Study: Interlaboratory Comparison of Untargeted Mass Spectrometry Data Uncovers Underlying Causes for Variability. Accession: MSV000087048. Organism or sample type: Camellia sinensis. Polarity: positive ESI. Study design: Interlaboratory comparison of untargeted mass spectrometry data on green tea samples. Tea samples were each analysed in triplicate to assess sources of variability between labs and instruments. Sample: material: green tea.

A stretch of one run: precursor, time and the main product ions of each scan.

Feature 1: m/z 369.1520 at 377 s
ms2 = {137.0608: 13, 151.0760: 20, 161.0606: 20, 175.0764: 21, 177.0553: 100, 219.0654: 11, 245.0806: 17, 253.0858: 14, 285.1118: 92, 286.1164: 19}

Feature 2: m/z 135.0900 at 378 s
ms2 = {79.0549: 16, 91.0550: 99, 92.0595: 11, 105.0705: 30, 107.0864: 100, 108.0896: 9, 115.0553: 73, 116.0602: 13, 117.0708: 72, 118.0745: 8}

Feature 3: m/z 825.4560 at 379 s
ms2 = {141.0190: 18, 159.0284: 22, 177.0407: 28, 353.0713: 27, 437.3411: 80, 438.3460: 34, 453.3348: 18, 454.3387: 38, 455.3515: 100, 456.3548: 35}

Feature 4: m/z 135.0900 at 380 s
ms2 = {79.0545: 15, 91.0548: 100, 92.0593: 10, 105.0706: 32, 107.0863: 97, 108.0897: 9, 115.0550: 65, 116.0600: 13, 117.0708: 72, 118.0735: 7}

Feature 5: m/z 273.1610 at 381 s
ms2 = {119.0865: 25, 151.0770: 38, 177.0918: 78, 179.1071: 25, 189.0916: 100, 190.1026: 28, 203.1081: 77, 217.1215: 58, 231.1389: 22, 245.1164: 71}

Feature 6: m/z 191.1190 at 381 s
ms2 = {121.0658: 8, 131.0859: 8, 135.0443: 8, 138.0676: 18, 149.0611: 10, 151.0758: 40, 159.0816: 15, 160.0890: 100, 161.0942: 20, 176.0834: 21}

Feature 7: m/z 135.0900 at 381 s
ms2 = {77.0398: 6, 79.0548: 10, 91.0549: 31, 94.0423: 36, 105.0715: 12, 107.0502: 9, 107.0856: 33, 115.0557: 14, 117.0709: 23, 122.0371: 100}

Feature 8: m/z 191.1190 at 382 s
ms2 = {131.0851: 15, 135.0448: 55, 135.1166: 13, 138.0670: 65, 149.0585: 14, 151.0752: 35, 159.0805: 37, 160.0889: 100, 161.0938: 21, 176.0845: 16}

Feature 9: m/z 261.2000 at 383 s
ms2 = {131.0502: 12, 136.9317: 6, 137.0609: 26, 145.0657: 16, 163.0765: 100, 164.0802: 12, 177.0917: 68, 178.0950: 8, 191.1077: 14, 229.1585: 6}

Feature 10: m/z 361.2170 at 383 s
ms2 = {119.0856: 17, 189.1637: 16, 191.1054: 15, 203.0675: 25, 209.1158: 100, 211.0969: 14, 301.1773: 43, 323.1299: 13, 333.1997: 13, 343.2274: 28}

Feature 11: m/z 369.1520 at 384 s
ms2 = {149.0235: 19, 161.0602: 8, 167.0351: 92, 168.0386: 8, 177.0554: 27, 189.0919: 100, 190.0958: 15, 268.2640: 38, 285.1120: 32, 351.1235: 22}

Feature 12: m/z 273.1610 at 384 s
ms2 = {119.0851: 16, 121.0265: 16, 133.0642: 20, 133.1024: 13, 137.0598: 18, 147.1174: 17, 177.0915: 39, 193.9085: 27, 245.1138: 100, 246.1164: 15}

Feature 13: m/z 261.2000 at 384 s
ms2 = {135.1182: 17, 136.9318: 87, 137.0610: 25, 145.0648: 14, 149.1329: 30, 163.0767: 100, 177.0914: 55, 178.0939: 13, 195.0382: 55, 204.0416: 13}

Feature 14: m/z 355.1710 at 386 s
ms2 = {137.0609: 100, 153.0569: 12, 175.0383: 12, 177.0547: 22, 231.1019: 29, 271.0959: 24, 281.0810: 35, 299.0924: 77, 300.0949: 18, 337.1444: 33}

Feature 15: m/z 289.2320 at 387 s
ms2 = {131.0510: 7, 137.0611: 27, 145.0658: 10, 159.0834: 8, 163.0765: 100, 164.0792: 9, 173.0954: 6, 177.0918: 88, 178.0950: 14, 191.1066: 35}

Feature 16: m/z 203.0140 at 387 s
ms2 = {81.0705: 12, 95.0868: 26, 105.0705: 25, 107.0867: 25, 109.1022: 25, 119.0860: 24, 121.1029: 13, 133.1014: 37, 147.1178: 100, 161.1343: 23}

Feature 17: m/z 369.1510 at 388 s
ms2 = {161.0602: 19, 167.0342: 17, 175.0754: 23, 177.0555: 100, 189.0909: 18, 245.0838: 15, 268.2640: 56, 285.1127: 96, 286.1153: 26, 311.1607: 13}

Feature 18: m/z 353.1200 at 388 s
ms2 = {137.0617: 100, 181.0860: 32, 189.0904: 54, 203.0706: 27, 207.1014: 52, 221.0827: 54, 231.1017: 30, 283.0977: 38, 299.0898: 57, 335.0930: 28}

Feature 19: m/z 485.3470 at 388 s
ms2 = {137.0622: 24, 157.1230: 18, 189.0945: 29, 221.1556: 28, 249.1497: 22, 287.0434: 20, 287.0604: 24, 439.3224: 100, 440.3236: 18, 467.3133: 28}

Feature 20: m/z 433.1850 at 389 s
ms2 = {331.0613: 10, 332.0643: 5, 345.0745: 3, 401.1384: 100, 402.1424: 29, 403.1454: 5, 405.1669: 3, 415.1555: 8, 416.1602: 3}

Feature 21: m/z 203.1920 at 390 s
ms2 = {95.0858: 36, 105.0711: 28, 107.0869: 33, 109.1015: 26, 119.0857: 27, 133.1019: 29, 147.0450: 100, 147.1171: 74, 161.1332: 34, 175.0397: 57}

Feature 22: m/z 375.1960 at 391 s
ms2 = {137.0604: 81, 159.0434: 21, 163.0765: 60, 225.0144: 18, 233.1534: 67, 255.1361: 40, 315.1574: 100, 316.1624: 23, 343.1855: 23, 358.1676: 13}

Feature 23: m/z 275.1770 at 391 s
ms2 = {81.0704: 36, 95.0864: 40, 121.1034: 58, 123.1155: 21, 135.1189: 25, 137.0603: 75, 177.0891: 36, 177.9198: 31, 193.9312: 24, 195.9295: 100}

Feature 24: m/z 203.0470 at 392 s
ms2 = {95.0864: 23, 105.0705: 26, 109.1017: 24, 121.0999: 21, 131.0505: 28, 133.1024: 27, 147.0457: 100, 147.1175: 57, 159.0447: 46, 175.0403: 55}

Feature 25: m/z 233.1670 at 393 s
ms2 = {83.0495: 35, 119.0866: 28, 131.0510: 30, 135.0820: 50, 137.0601: 30, 159.1153: 26, 163.0766: 100, 177.0927: 76, 195.9304: 51, 219.1745: 28}

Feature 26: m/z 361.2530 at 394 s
ms2 = {209.1155: 100, 210.1181: 15, 257.0785: 7, 315.2314: 28, 316.2378: 9, 343.1882: 8, 343.2260: 35, 344.2294: 12, 345.2434: 8}

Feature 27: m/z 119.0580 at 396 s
ms2 = {77.0391: 100, 78.0421: 28, 79.0549: 12, 81.0700: 10, 91.0553: 86, 93.0719: 24, 95.0497: 39, 105.0671: 19, 115.0540: 11, 117.0712: 33}

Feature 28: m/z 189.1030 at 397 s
ms2 = {119.0869: 7, 133.1011: 7, 135.0452: 6, 143.0870: 10, 147.0454: 43, 147.0814: 100, 148.0479: 6, 148.0848: 11, 161.0978: 18, 171.0814: 31}

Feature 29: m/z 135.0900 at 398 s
ms2 = {79.0550: 13, 91.0549: 81, 92.0591: 9, 105.0704: 26, 107.0862: 100, 115.0550: 84, 116.0596: 15, 117.0703: 89, 118.0746: 10, 122.0371: 16}

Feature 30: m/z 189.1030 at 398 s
ms2 = {95.0842: 19, 119.0844: 18, 133.1030: 22, 135.0437: 30, 135.1158: 32, 147.0437: 62, 147.0817: 100, 151.0514: 22, 161.0970: 19, 171.0797: 31}
